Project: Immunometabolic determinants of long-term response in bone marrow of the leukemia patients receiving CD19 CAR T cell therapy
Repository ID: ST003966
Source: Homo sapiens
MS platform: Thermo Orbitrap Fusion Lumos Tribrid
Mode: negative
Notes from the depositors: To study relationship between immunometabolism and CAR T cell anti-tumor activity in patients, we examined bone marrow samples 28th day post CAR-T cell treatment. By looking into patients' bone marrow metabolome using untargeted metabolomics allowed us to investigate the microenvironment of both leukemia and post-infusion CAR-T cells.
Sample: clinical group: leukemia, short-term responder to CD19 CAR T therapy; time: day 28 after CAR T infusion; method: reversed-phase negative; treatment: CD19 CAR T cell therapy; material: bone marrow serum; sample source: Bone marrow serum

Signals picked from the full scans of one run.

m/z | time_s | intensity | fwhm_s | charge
713.876 | 55 | 7.6e5 | 5 | 1
789.851 | 55 | 7.0e5 | 4 | -
755.857 | 55 | 6.4e5 | 5 | -
721.863 | 55 | 6.1e5 | 5 | -
925.825 | 55 | 5.9e5 | 5 | -
679.883 | 55 | 4.9e5 | 4 | 2
985.826 | 55 | 4.8e5 | 5 | -
779.824 | 55 | 4.7e5 | 4 | -
816.358 | 55 | 4.3e5 | 4 | 2
959.820 | 55 | 4.2e5 | 4 | -
854.331 | 55 | 4.2e5 | 5 | 2
748.371 | 55 | 4.0e5 | 3 | 2
805.823 | 55 | 4.0e5 | 3 | -
824.346 | 55 | 3.5e5 | 3 | -
703.843 | 55 | 3.4e5 | 3 | -
771.829 | 55 | 3.3e5 | 5 | -
922.817 | 55 | 3.1e5 | 4 | -
763.845 | 55 | 3.0e5 | 4 | 1
784.830 | 55 | 2.6e5 | 4 | -
645.889 | 55 | 2.6e5 | 3 | -
669.848 | 55 | 2.3e5 | 3 | -
892.333 | 55 | 2.2e5 | 3 | -
734.829 | 55 | 2.1e5 | 3 | -
802.816 | 55 | 2.1e5 | 3 | -
1088.308 | 55 | 1.9e5 | 3 | -
496.949 | 55 | 1.9e5 | 2 | -
917.838 | 55 | 6.7e5 | 4 | 2
891.832 | 55 | 6.5e5 | 5 | -
906.841 | 55 | 5.1e5 | 4 | -
884.346 | 55 | 4.0e5 | 3 | 2
797.838 | 55 | 3.1e5 | 5 | -
1095.795 | 55 | 3.0e5 | 3 | -
801.909 | 55 | 3.0e5 | 5 | -
974.828 | 55 | 3.0e5 | 6 | -
1121.799 | 55 | 2.9e5 | 3 | -
761.839 | 55 | 2.4e5 | 3 | -
788.842 | 55 | 2.3e5 | 2 | -
849.851 | 56 | 9.1e5 | 5 | 1
857.838 | 56 | 7.8e5 | 4 | -
1019.820 | 56 | 6.6e5 | 5 | -
1061.801 | 56 | 4.3e5 | 3 | 1
687.870 | 56 | 4.1e5 | 3 | -
1053.812 | 56 | 3.5e5 | 5 | -
899.819 | 56 | 3.3e5 | 3 | 1
952.334 | 56 | 2.5e5 | 3 | -
564.937 | 56 | 1.7e5 | 3 | -
823.844 | 57 | 7.7e5 | 5 | -
314.933 | 57 | 7.0e5 | 5 | -
951.832 | 57 | 6.0e5 | 6 | -
1087.806 | 57 | 5.6e5 | 6 | -
246.945 | 57 | 5.3e5 | 5 | -
742.970 | 57 | 5.1e5 | 6 | -
993.814 | 57 | 4.2e5 | 4 | -
903.890 | 57 | 3.9e5 | 5 | -
813.854 | 57 | 3.3e5 | 6 | -
858.340 | 57 | 3.1e5 | 3 | 2
450.908 | 57 | 3.1e5 | 4 | -
756.359 | 57 | 3.1e5 | 3 | -
926.823 | 57 | 2.8e5 | 4 | -
677.880 | 57 | 2.4e5 | 5 | -
768.858 | 57 | 2.3e5 | 4 | -
471.020 | 57 | 2.3e5 | 4 | -
674.983 | 57 | 4.8e5 | 7 | -
485.036 | 57 | 4.7e5 | 7 | -
518.895 | 57 | 4.2e5 | 5 | -
1243.268 | 57 | 4.1e5 | 3 | -
1110.804 | 57 | 3.6e5 | 5 | -
1027.807 | 57 | 3.5e5 | 4 | -
835.902 | 57 | 3.5e5 | 5 | -
562.898 | 57 | 3.5e5 | 6 | -
417.048 | 57 | 3.2e5 | 7 | -
878.945 | 57 | 3.2e5 | 5 | -
843.411 | 57 | 3.0e5 | 3 | -
933.814 | 57 | 2.7e5 | 5 | -
918.886 | 57 | 2.7e5 | 4 | -
782.910 | 57 | 2.5e5 | 6 | -
1012.878 | 57 | 2.5e5 | 5 | -
748.917 | 57 | 2.2e5 | 3 | -
1115.460 | 58 | 8.2e5 | 5 | -
1175.279 | 58 | 8.0e5 | 4 | -
979.485 | 58 | 7.9e5 | 3 | -
553.023 | 58 | 7.2e5 | 7 | -
842.910 | 58 | 7.2e5 | 5 | -
810.958 | 58 | 6.0e5 | 6 | -
892.961 | 58 | 6.0e5 | 6 | -
741.349 | 58 | 5.4e5 | 3 | -
910.898 | 58 | 5.3e5 | 5 | -
960.948 | 58 | 5.0e5 | 6 | -
316.926 | 58 | 4.6e5 | 6 | -
606.995 | 58 | 4.3e5 | 6 | -
1007.473 | 58 | 4.2e5 | 3 | -
850.353 | 58 | 4.0e5 | 5 | -
884.892 | 58 | 4.0e5 | 5 | -
869.896 | 58 | 4.0e5 | 5 | -
850.897 | 58 | 3.7e5 | 4 | -
1088.140 | 58 | 3.5e5 | 4 | -
1303.267 | 58 | 3.0e5 | 4 | -
946.933 | 58 | 2.8e5 | 5 | -
157.012 | 58 | 2.8e5 | 8 | -
539.008 | 58 | 2.5e5 | 6 | -
711.874 | 58 | 2.4e5 | 5 | -
178.299 | 58 | 1.1e6 | 4 | -
1242.766 | 58 | 1.1e6 | 3 | -
756.986 | 58 | 1.0e6 | 6 | -
621.011 | 58 | 1.0e6 | 7 | -
1024.810 | 58 | 9.6e5 | 3 | -
1336.760 | 58 | 9.4e5 | 3 | -
824.973 | 58 | 8.7e5 | 6 | -
1141.287 | 58 | 8.6e5 | 4 | -
1075.459 | 58 | 7.6e5 | 3 | -
979.305 | 58 | 7.4e5 | 3 | 2
1160.785 | 58 | 6.9e5 | 3 | -
1138.790 | 58 | 6.9e5 | 3 | -
112.990 | 58 | 6.3e5 | 6 | -
1048.140 | 58 | 5.6e5 | 5 | -
1269.273 | 58 | 4.8e5 | 5 | -
1155.461 | 58 | 4.7e5 | 4 | 3
707.355 | 58 | 4.6e5 | 3 | 2
1110.470 | 58 | 4.6e5 | 3 | -
1251.434 | 58 | 4.5e5 | 3 | -
1370.753 | 58 | 4.4e5 | 2 | -
1133.466 | 58 | 3.9e5 | 3 | 3
1028.936 | 58 | 3.2e5 | 6 | -
733.921 | 58 | 2.4e5 | 4 | -
1042.148 | 59 | 1.2e6 | 3 | -
1234.777 | 59 | 1.2e6 | 4 | -
688.999 | 59 | 1.2e6 | 6 | -
1073.300 | 59 | 1.2e6 | 4 | -
1092.797 | 59 | 1.1e6 | 3 | -
623.394 | 59 | 1.0e6 | 5 | 2
1002.148 | 59 | 9.8e5 | 3 | -
1133.299 | 59 | 8.8e5 | 4 | 2
1087.473 | 59 | 8.7e5 | 3 | -
1138.123 | 59 | 8.7e5 | 4 | -
1167.293 | 59 | 8.6e5 | 3 | -
1019.486 | 59 | 8.6e5 | 3 | -
877.324 | 59 | 8.5e5 | 5 | -
1310.752 | 59 | 8.0e5 | 4 | -
1110.135 | 59 | 7.8e5 | 3 | -
843.330 | 59 | 7.5e5 | 5 | 2
1302.763 | 59 | 7.0e5 | 5 | -
1276.758 | 59 | 6.9e5 | 3 | -
1098.122 | 59 | 6.8e5 | 2 | -
1201.287 | 59 | 6.8e5 | 4 | 2
774.923 | 59 | 6.2e5 | 6 | -
997.158 | 59 | 5.9e5 | 2 | -
1070.469 | 59 | 5.6e5 | 3 | -
1081.286 | 59 | 5.2e5 | 4 | 2
1352.734 | 59 | 5.1e5 | 3 | -
1133.133 | 59 | 4.7e5 | 2 | -
1178.123 | 59 | 4.6e5 | 4 | -
631.381 | 59 | 4.5e5 | 4 | -
1065.478 | 59 | 4.1e5 | 3 | -
877.406 | 59 | 3.8e5 | 5 | -
1115.280 | 59 | 3.3e5 | 5 | -
952.880 | 59 | 3.1e5 | 3 | -
745.867 | 59 | 3.0e5 | 6 | -
847.849 | 59 | 2.8e5 | 5 | -
1256.760 | 59 | 2.3e5 | 3 | -
1216.759 | 59 | 1.1e6 | 5 | -
911.317 | 59 | 1.0e6 | 4 | -
809.337 | 59 | 1.0e6 | 5 | -
1114.778 | 59 | 1.0e6 | 4 | 1
1107.293 | 59 | 1.0e6 | 5 | -
552.859 | 59 | 9.9e5 | 5 | -
775.343 | 59 | 8.8e5 | 4 | 2
1284.744 | 59 | 6.4e5 | 3 | -
264.934 | 60 | 9.5e5 | 6 | -
960.784 | 60 | 9.2e5 | 4 | -
726.651 | 62 | 1.2e6 | 2 | -
173.104 | 62 | 5.1e5 | 2 | -
282.778 | 62 | 1.3e6 | 3 | -
556.597 | 62 | 1.3e6 | 2 | -
342.734 | 62 | 9.0e5 | 2 | -
274.792 | 62 | 8.5e5 | 2 | -
260.999 | 62 | 7.3e5 | 2 | -
131.046 | 62 | 6.0e5 | 2 | -
318.957 | 62 | 4.6e5 | 2 | -
128.035 | 63 | 9.9e5 | 2 | -
214.049 | 63 | 6.6e5 | 2 | -
110.899 | 63 | 4.2e5 | 5 | -
176.010 | 63 | 3.3e5 | 2 | -
283.945 | 64 | 1.0e6 | 2 | -
286.060 | 64 | 1.0e6 | 3 | -
146.082 | 64 | 1.0e6 | 2 | -
196.075 | 64 | 1.0e6 | 2 | -
168.028 | 64 | 7.8e5 | 2 | -
344.019 | 64 | 7.2e5 | 3 | -
227.984 | 64 | 6.8e5 | 3 | -
163.847 | 64 | 6.5e5 | 19 | -
108.902 | 64 | 6.1e5 | 5 | -
343.901 | 64 | 6.1e5 | 2 | -
285.942 | 64 | 6.0e5 | 2 | -
341.904 | 64 | 5.2e5 | 2 | -
401.860 | 64 | 4.9e5 | 3 | -
371.948 | 64 | 4.6e5 | 2 | -
459.819 | 64 | 3.7e5 | 2 | -
399.863 | 64 | 3.6e5 | 2 | -
198.072 | 64 | 3.3e5 | 2 | -
403.857 | 64 | 3.0e5 | 2 | -
517.777 | 64 | 2.6e5 | 3 | -
401.978 | 64 | 2.4e5 | 3 | -
457.822 | 64 | 2.3e5 | 2 | -
183.835 | 64 | 2.1e5 | 5 | -
166.018 | 64 | 2.0e5 | 2 | -
165.844 | 64 | 2.0e5 | 19 | -
564.782 | 64 | 2.0e5 | 3 | -
688.884 | 64 | 2.0e5 | 2 | -
519.774 | 64 | 1.9e5 | 2 | -
345.898 | 64 | 1.7e5 | 3 | -
305.918 | 64 | 1.2e6 | 3 | -
339.898 | 64 | 1.1e6 | 2 | -
341.895 | 64 | 9.9e5 | 3 | -
174.089 | 64 | 9.1e5 | 2 | -
332.948 | 64 | 6.0e5 | 3 | -
330.951 | 64 | 5.0e5 | 3 | -
350.031 | 64 | 5.0e5 | 3 | -
343.892 | 64 | 3.9e5 | 2 | -
232.047 | 64 | 3.4e5 | 3 | -
272.992 | 64 | 3.4e5 | 3 | -
217.017 | 64 | 3.2e5 | 3 | -
686.887 | 64 | 2.4e5 | 2 | -
274.989 | 64 | 2.1e5 | 3 | -
334.945 | 64 | 1.9e5 | 3 | -
312.937 | 64 | 1.8e5 | 4 | -
307.915 | 64 | 1.7e5 | 2 | -
219.867 | 65 | 6.8e5 | 3 | -
221.864 | 65 | 6.4e5 | 4 | -
467.946 | 65 | 5.6e5 | 3 | -
409.987 | 65 | 4.9e5 | 3 | -
465.949 | 65 | 4.4e5 | 3 | -
407.990 | 65 | 4.1e5 | 3 | -
525.905 | 65 | 3.4e5 | 2 | -
276.960 | 65 | 2.9e5 | 3 | -
469.943 | 65 | 2.8e5 | 2 | -
352.028 | 65 | 2.5e5 | 3 | -
527.902 | 65 | 2.3e5 | 2 | -
223.861 | 65 | 2.3e5 | 2 | -
523.908 | 65 | 2.1e5 | 2 | -
178.858 | 65 | 2.0e5 | 5 | -
583.863 | 65 | 2.0e5 | 2 | -
585.860 | 65 | 1.9e5 | 2 | -
176.861 | 65 | 1.7e5 | 2 | -
195.052 | 65 | 6.4e5 | 3 | -
250.094 | 65 | 4.1e5 | 3 | -
308.052 | 65 | 3.5e5 | 3 | -
139.985 | 65 | 3.5e5 | 3 | -
270.066 | 65 | 3.4e5 | 3 | -
328.025 | 65 | 3.2e5 | 2 | -
366.011 | 65 | 1.8e5 | 2 | -
181.839 | 66 | 1.1e6 | 14 | -
307.115 | 66 | 9.2e5 | 3 | 1
203.799 | 66 | 8.5e5 | 13 | -
365.074 | 66 | 6.5e5 | 3 | 1
165.041 | 66 | 2.9e5 | 3 | -
423.033 | 66 | 2.6e5 | 2 | -
245.044 | 66 | 2.4e5 | 3 | -
258.983 | 66 | 2.2e5 | 3 | -
187.073 | 66 | 1.9e5 | 3 | -
425.030 | 66 | 1.7e5 | 3 | -
368.060 | 66 | 8.9e5 | 3 | 1
390.042 | 66 | 5.3e5 | 3 | -
130.062 | 66 | 4.5e5 | 2 | -
412.024 | 66 | 2.2e5 | 3 | -
188.021 | 66 | 2.0e5 | 2 | -
175.850 | 66 | 1.7e5 | 14 | -
192.989 | 67 | 1.1e6 | 3 | 1
154.929 | 67 | 6.7e5 | 18 | -
159.879 | 67 | 3.2e5 | 14 | -
141.868 | 67 | 2.2e5 | 14 | -
435.046 | 67 | 2.1e5 | 4 | -
243.756 | 68 | 9.2e5 | 10 | -
161.876 | 68 | 2.2e5 | 14 | -
296.087 | 68 | 1.3e6 | 3 | 1
425.082 | 68 | 9.0e5 | 3 | 1
354.046 | 68 | 5.3e5 | 3 | -
203.844 | 68 | 3.9e5 | 19 | -
447.064 | 68 | 3.7e5 | 3 | 1
211.831 | 68 | 2.3e5 | 19 | -
412.005 | 68 | 2.3e5 | 3 | -
132.947 | 68 | 1.9e5 | 13 | -
469.046 | 68 | 1.7e5 | 3 | -
160.062 | 69 | 3.3e5 | 2 | -
356.043 | 69 | 1.8e5 | 3 | -
171.007 | 69 | 1.7e5 | 15 | -
256.060 | 69 | 2.8e5 | 6 | -
209.809 | 70 | 7.9e5 | 9 | -
176.837 | 70 | 6.5e5 | 10 | 1
161.850 | 70 | 6.2e5 | 19 | -
597.099 | 70 | 4.5e5 | 4 | 1
657.056 | 70 | 1.7e5 | 4 | -
132.901 | 70 | 5.9e5 | 9 | -
207.812 | 70 | 5.4e5 | 9 | -
162.978 | 70 | 5.0e5 | 3 | -
105.020 | 70 | 4.3e5 | 3 | -
211.806 | 70 | 4.1e5 | 8 | -
287.927 | 70 | 4.0e5 | 2 | -
149.046 | 70 | 3.1e5 | 4 | -
289.924 | 70 | 2.4e5 | 2 | -
173.843 | 70 | 2.2e5 | 9 | -
175.840 | 70 | 2.2e5 | 9 | -
260.966 | 70 | 1.9e5 | 3 | -
164.975 | 70 | 1.8e5 | 3 | -
135.895 | 71 | 1.2e6 | 10 | 1
209.067 | 71 | 3.6e5 | 4 | -
196.843 | 71 | 2.7e5 | 3 | -
308.100 | 72 | 2.8e5 | 6 | -
156.926 | 72 | 2.4e5 | 16 | -
701.193 | 72 | 3.5e5 | 6 | -
154.899 | 72 | 2.4e5 | 18 | -
173.094 | 73 | 4.6e5 | 3 | -
227.104 | 73 | 7.5e5 | 3 | -
304.035 | 73 | 3.2e5 | 3 | -
156.866 | 74 | 1.9e5 | 12 | -
239.761 | 74 | 7.0e5 | 11 | -
154.869 | 74 | 3.2e5 | 12 | -
245.753 | 74 | 2.5e5 | 11 | -
166.836 | 74 | 2.2e5 | 9 | -
316.708 | 74 | 2.0e5 | 8 | -
156.896 | 74 | 1.7e5 | 22 | -
178.879 | 75 | 8.8e5 | 10 | -
164.840 | 75 | 3.9e5 | 9 | -
152.880 | 75 | 3.3e5 | 9 | -
152.996 | 75 | 2.5e5 | 3 | -
154.877 | 75 | 2.4e5 | 7 | -
124.992 | 75 | 2.0e5 | 2 | -
138.876 | 75 | 1.8e5 | 3 | -
166.855 | 75 | 1.8e5 | 9 | -
146.867 | 75 | 1.8e5 | 9 | -
171.848 | 75 | 1.8e5 | 7 | -
180.876 | 76 | 6.5e5 | 10 | -
432.952 | 76 | 3.8e5 | 7 | 1
401.954 | 76 | 2.9e5 | 6 | -
150.884 | 76 | 2.9e5 | 10 | -
632.206 | 76 | 2.8e5 | 3 | 1
290.089 | 76 | 2.7e5 | 3 | -
374.993 | 76 | 7.0e5 | 8 | 1
300.040 | 76 | 3.8e5 | 4 | -
352.015 | 76 | 2.9e5 | 10 | -
410.970 | 76 | 2.5e5 | 7 | 1
490.912 | 76 | 2.0e5 | 7 | -
342.000 | 76 | 1.8e5 | 8 | -
144.067 | 77 | 4.7e5 | 3 | -
174.887 | 77 | 4.3e5 | 9 | -
351.016 | 77 | 3.2e5 | 9 | -
482.103 | 77 | 2.2e5 | 3 | -
295.006 | 77 | 2.0e5 | 11 | -
176.884 | 77 | 2.0e5 | 10 | -
188.908 | 78 | 1.0e6 | 5 | -
448.947 | 78 | 9.8e5 | 6 | 1
426.965 | 78 | 6.2e5 | 8 | 1
190.905 | 78 | 4.0e5 | 5 | -
506.905 | 78 | 3.9e5 | 6 | 1
355.008 | 78 | 2.1e5 | 10 | -
566.861 | 78 | 1.9e5 | 6 | -
389.992 | 78 | 1.8e5 | 10 | -
564.864 | 78 | 1.7e5 | 5 | -
247.094 | 78 | 1.7e5 | 3 | -
367.010 | 79 | 1.3e6 | 9 | -
125.873 | 79 | 1.2e6 | 18 | -
368.010 | 79 | 1.1e6 | 9 | -
225.898 | 79 | 6.2e5 | 5 | -
160.913 | 79 | 2.4e5 | 5 | -
388.992 | 79 | 2.1e5 | 8 | -
162.909 | 79 | 2.0e5 | 14 | -
227.895 | 79 | 1.9e5 | 5 | -
241.794 | 79 | 1.7e5 | 6 | -
215.869 | 80 | 1.1e6 | 6 | -
217.866 | 80 | 7.3e5 | 6 | -
235.926 | 80 | 5.5e5 | 5 | -
190.973 | 80 | 3.1e5 | 4 | -
212.955 | 80 | 2.8e5 | 4 | -
254.982 | 80 | 2.6e5 | 3 | -
255.822 | 80 | 1.1e6 | 3 | -
257.819 | 80 | 1.1e6 | 3 | -
127.870 | 80 | 9.2e5 | 26 | -
259.816 | 80 | 4.0e5 | 3 | -
275.089 | 80 | 3.8e5 | 3 | -
176.994 | 80 | 2.3e5 | 5 | -
243.900 | 80 | 2.1e5 | 2 | -
175.025 | 81 | 1.1e6 | 3 | 1
226.996 | 81 | 9.9e5 | 3 | -
153.869 | 81 | 8.1e5 | 3 | -
258.003 | 81 | 5.0e5 | 4 | -
155.866 | 81 | 4.5e5 | 2 | -
303.921 | 81 | 3.9e5 | 13 | -
228.994 | 81 | 2.9e5 | 3 | -
305.918 | 81 | 2.8e5 | 13 | -
259.999 | 81 | 4.1e5 | 4 | -
115.004 | 81 | 4.0e5 | 4 | -
114.934 | 81 | 2.6e5 | 14 | -
222.026 | 81 | 1.9e5 | 4 | -
336.019 | 81 | 1.8e5 | 5 | -
325.990 | 81 | 1.8e5 | 5 | -
102.957 | 81 | 1.8e5 | 12 | -
248.987 | 82 | 1.2e6 | 4 | -
112.040 | 82 | 9.4e5 | 3 | -
250.984 | 82 | 8.1e5 | 4 | -
288.958 | 82 | 7.7e5 | 4 | -
191.020 | 82 | 7.5e5 | 4 | 1
